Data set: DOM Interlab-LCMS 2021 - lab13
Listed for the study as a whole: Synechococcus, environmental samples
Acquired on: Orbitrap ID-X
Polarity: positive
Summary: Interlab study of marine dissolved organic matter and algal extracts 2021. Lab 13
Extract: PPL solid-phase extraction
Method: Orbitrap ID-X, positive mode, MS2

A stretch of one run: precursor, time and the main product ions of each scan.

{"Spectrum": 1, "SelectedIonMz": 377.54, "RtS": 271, "peakList": [[377.55, 100], [377.59, 51], [377.51, 45], [359.48, 15], [337.47, 13], [377.62, 13], [359.52, 11], [361.50, 9], [360.50, 9], [360.47, 9], [297.39, 7], [114.17, 7], [345.45, 7], [345.49, 7]]}

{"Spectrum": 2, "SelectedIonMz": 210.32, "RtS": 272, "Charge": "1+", "peakList": [[210.32, 100], [151.23, 63], [210.39, 59], [178.26, 58], [210.36, 56], [150.24, 38], [109.17, 30], [210.28, 29], [59.11, 28], [168.24, 26], [192.29, 22], [111.15, 20], [107.16, 19], [173.55, 18]]}

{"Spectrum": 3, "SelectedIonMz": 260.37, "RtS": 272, "peakList": [[260.33, 100], [260.42, 82], [200.25, 77], [95.15, 39], [111.17, 30], [201.31, 17], [260.39, 16], [152.23, 13], [109.18, 11], [102.16, 10], [260.46, 9], [59.12, 8], [135.21, 6], [260.44, 6]]}

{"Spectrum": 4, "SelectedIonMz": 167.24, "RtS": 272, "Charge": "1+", "peakList": [[107.16, 100], [55.07, 66], [167.24, 61], [139.21, 54], [111.19, 38], [93.16, 37], [107.19, 26], [85.04, 25], [83.17, 25], [121.18, 23], [55.11, 21], [79.13, 20], [57.09, 16], [149.24, 14]]}

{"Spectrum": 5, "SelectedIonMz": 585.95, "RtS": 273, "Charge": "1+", "peakList": [[585.96, 100], [102.19, 39], [202.31, 23], [173.54, 9], [284.47, 7], [385.65, 7], [123.24, 6], [302.50, 5], [402.61, 5], [84.16, 4], [467.81, 4], [485.84, 3], [86.18, 3], [184.35, 3]]}

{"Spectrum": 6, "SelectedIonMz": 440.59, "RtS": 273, "peakList": [[283.41, 100], [285.43, 59], [313.45, 19], [299.42, 9], [226.30, 7], [258.35, 7], [253.37, 7], [271.36, 7], [223.33, 7], [314.46, 6], [423.55, 6], [405.52, 6], [297.44, 6], [267.40, 6]]}

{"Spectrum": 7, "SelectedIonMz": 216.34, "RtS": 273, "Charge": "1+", "peakList": [[199.29, 100], [216.32, 90], [181.27, 83], [163.24, 79], [135.21, 74], [216.35, 40], [156.24, 39], [93.16, 31], [153.24, 29], [85.11, 24], [121.18, 20], [216.34, 20], [97.16, 17], [143.21, 13]]}

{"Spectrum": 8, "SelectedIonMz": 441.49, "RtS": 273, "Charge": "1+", "peakList": [[441.49, 100], [283.41, 36], [285.43, 21], [313.45, 6], [284.41, 4], [299.42, 4], [223.33, 3], [441.63, 3], [226.29, 3], [314.46, 3], [173.54, 3], [271.36, 3], [286.43, 2], [253.37, 2]]}

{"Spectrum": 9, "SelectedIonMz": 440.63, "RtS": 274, "peakList": [[283.41, 100], [285.43, 61], [313.45, 21], [299.42, 12], [440.63, 9], [271.36, 8], [423.55, 8], [226.29, 7], [223.33, 7], [314.46, 7], [405.52, 7], [258.35, 6], [440.66, 6], [267.40, 6]]}

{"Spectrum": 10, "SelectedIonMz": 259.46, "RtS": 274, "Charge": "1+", "peakList": [[259.46, 100], [114.20, 86], [242.41, 74], [146.26, 47], [69.14, 22], [129.22, 18], [96.18, 9], [200.25, 8], [227.40, 8], [79.13, 5], [97.16, 4], [95.15, 4], [241.43, 4], [111.17, 3]]}

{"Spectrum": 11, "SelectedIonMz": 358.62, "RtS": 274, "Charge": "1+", "peakList": [[358.63, 100], [228.39, 31], [114.20, 27], [358.56, 24], [245.43, 23], [358.52, 13], [323.43, 11], [341.58, 11], [227.40, 10], [341.46, 7], [340.60, 7], [132.23, 6], [209.37, 6], [277.38, 6]]}

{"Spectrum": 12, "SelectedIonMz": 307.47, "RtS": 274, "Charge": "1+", "peakList": [[307.47, 100], [275.41, 45], [307.43, 33], [206.32, 15], [307.51, 14], [247.39, 10], [289.44, 7], [290.39, 6], [275.38, 6], [289.40, 6], [203.32, 5], [276.42, 4], [290.43, 4], [266.40, 3]]}

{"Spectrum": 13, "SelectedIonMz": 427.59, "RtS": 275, "peakList": [[393.51, 100], [411.54, 77], [427.60, 77], [129.18, 71], [111.15, 59], [147.21, 51], [375.48, 50], [101.16, 48], [427.64, 48], [393.54, 46], [347.46, 45], [410.55, 43], [85.19, 37], [269.48, 37]]}

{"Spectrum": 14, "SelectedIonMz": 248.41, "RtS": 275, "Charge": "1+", "peakList": [[248.41, 100], [248.37, 42], [248.45, 20], [156.18, 7], [248.34, 5], [230.35, 4], [173.54, 4], [202.32, 3], [188.29, 3], [230.38, 3], [206.29, 3], [174.30, 3], [174.23, 3], [96.10, 2]]}

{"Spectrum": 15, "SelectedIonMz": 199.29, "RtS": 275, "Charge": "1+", "peakList": [[93.16, 100], [121.18, 97], [135.21, 94], [158.27, 89], [74.17, 85], [139.21, 57], [79.13, 56], [149.21, 56], [163.24, 53], [181.27, 44], [186.21, 42], [85.11, 36], [107.16, 36], [199.38, 35]]}

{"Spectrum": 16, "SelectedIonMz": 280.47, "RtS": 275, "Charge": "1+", "peakList": [[280.47, 100], [212.34, 17], [280.43, 14], [280.40, 7], [180.32, 5], [280.37, 4], [220.35, 3], [248.34, 3], [181.33, 3], [262.37, 3], [280.50, 3], [262.40, 3], [249.37, 2], [127.16, 2]]}

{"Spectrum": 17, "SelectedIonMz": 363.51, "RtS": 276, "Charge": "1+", "peakList": [[363.52, 100], [363.56, 61], [331.46, 56], [303.43, 22], [173.54, 13], [363.48, 13], [345.49, 12], [332.46, 10], [363.59, 10], [257.35, 7], [346.47, 7], [323.44, 6], [229.35, 6], [274.42, 6]]}

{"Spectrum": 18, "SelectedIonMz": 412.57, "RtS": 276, "peakList": [[377.50, 100], [412.61, 95], [395.53, 90], [412.57, 81], [331.45, 50], [359.47, 46], [394.54, 43], [349.48, 40], [412.64, 38], [313.42, 35], [377.46, 35], [378.50, 31], [359.50, 29], [396.53, 29]]}

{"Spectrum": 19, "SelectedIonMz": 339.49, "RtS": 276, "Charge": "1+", "peakList": [[196.29, 100], [179.25, 97], [136.21, 97], [339.49, 96], [137.20, 53], [339.53, 50], [84.13, 36], [322.45, 32], [307.43, 27], [339.61, 19], [262.37, 18], [321.46, 18], [339.57, 17], [119.17, 15]]}

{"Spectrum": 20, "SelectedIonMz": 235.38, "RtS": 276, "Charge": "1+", "peakList": [[203.32, 100], [235.38, 36], [235.34, 11], [146.23, 9], [175.30, 8], [188.28, 8], [217.35, 7]]}

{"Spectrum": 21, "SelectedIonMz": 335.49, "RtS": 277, "peakList": [[335.49, 100], [335.53, 35], [335.46, 15], [303.43, 15], [317.46, 10], [318.45, 7], [173.54, 5], [303.40, 5], [317.43, 4], [318.41, 4], [295.42, 4], [277.16, 4], [258.37, 4], [275.41, 3]]}

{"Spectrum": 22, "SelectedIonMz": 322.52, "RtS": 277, "peakList": [[322.52, 100], [322.48, 25], [305.45, 10], [322.45, 10], [273.39, 7], [322.56, 7], [291.42, 6], [262.44, 5], [322.47, 5], [305.42, 5], [291.39, 4], [304.42, 4], [177.28, 4], [244.34, 3]]}

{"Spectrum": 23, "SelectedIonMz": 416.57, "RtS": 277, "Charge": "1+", "peakList": [[381.50, 100], [416.62, 56], [239.39, 56], [399.52, 53], [363.47, 52], [353.47, 44], [335.44, 44], [416.59, 42], [381.53, 27], [317.42, 26], [416.56, 25], [363.50, 23], [345.44, 20], [367.47, 19]]}

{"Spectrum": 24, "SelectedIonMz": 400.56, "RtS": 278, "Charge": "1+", "peakList": [[365.49, 100], [383.51, 60], [347.46, 54], [319.43, 52], [400.61, 39], [301.41, 37], [400.55, 35], [365.45, 35], [337.46, 33], [111.15, 24], [273.38, 24], [337.43, 24], [383.48, 23], [384.51, 22]]}

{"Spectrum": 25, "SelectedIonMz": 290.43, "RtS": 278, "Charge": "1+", "peakList": [[99.14, 100], [290.43, 35], [290.46, 15], [231.30, 5], [290.50, 4]]}

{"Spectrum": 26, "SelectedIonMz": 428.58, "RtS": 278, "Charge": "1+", "peakList": [[393.51, 100], [411.54, 60], [428.58, 51], [347.46, 43], [375.48, 42], [375.52, 34], [365.49, 31], [393.54, 26], [301.41, 24], [329.43, 24], [412.54, 24], [394.51, 22], [319.43, 19], [410.55, 19]]}

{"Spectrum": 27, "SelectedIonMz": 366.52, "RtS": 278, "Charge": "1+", "peakList": [[327.40, 100], [350.47, 98], [349.49, 90], [335.46, 64], [290.39, 44], [322.45, 42], [332.44, 42], [308.42, 38], [304.42, 38], [307.43, 35], [349.52, 35], [350.51, 34], [326.45, 32], [351.49, 32]]}

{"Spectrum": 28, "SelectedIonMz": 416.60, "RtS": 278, "peakList": [[381.50, 100], [416.59, 76], [335.44, 63], [416.62, 63], [363.47, 62], [399.52, 53], [353.47, 42], [381.53, 38], [363.50, 37], [239.39, 32], [317.42, 30], [382.50, 28], [321.41, 28], [349.44, 25]]}

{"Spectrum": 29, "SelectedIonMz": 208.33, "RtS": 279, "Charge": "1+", "peakList": [[208.33, 100], [85.04, 58], [208.34, 54], [181.25, 29], [208.30, 27], [208.38, 25], [103.07, 18], [163.22, 17], [190.31, 12], [144.14, 11], [126.11, 10], [176.28, 9], [121.18, 7], [190.27, 6]]}

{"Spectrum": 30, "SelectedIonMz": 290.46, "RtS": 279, "peakList": [[99.14, 100], [290.43, 35], [290.46, 25], [290.50, 8], [231.30, 5]]}
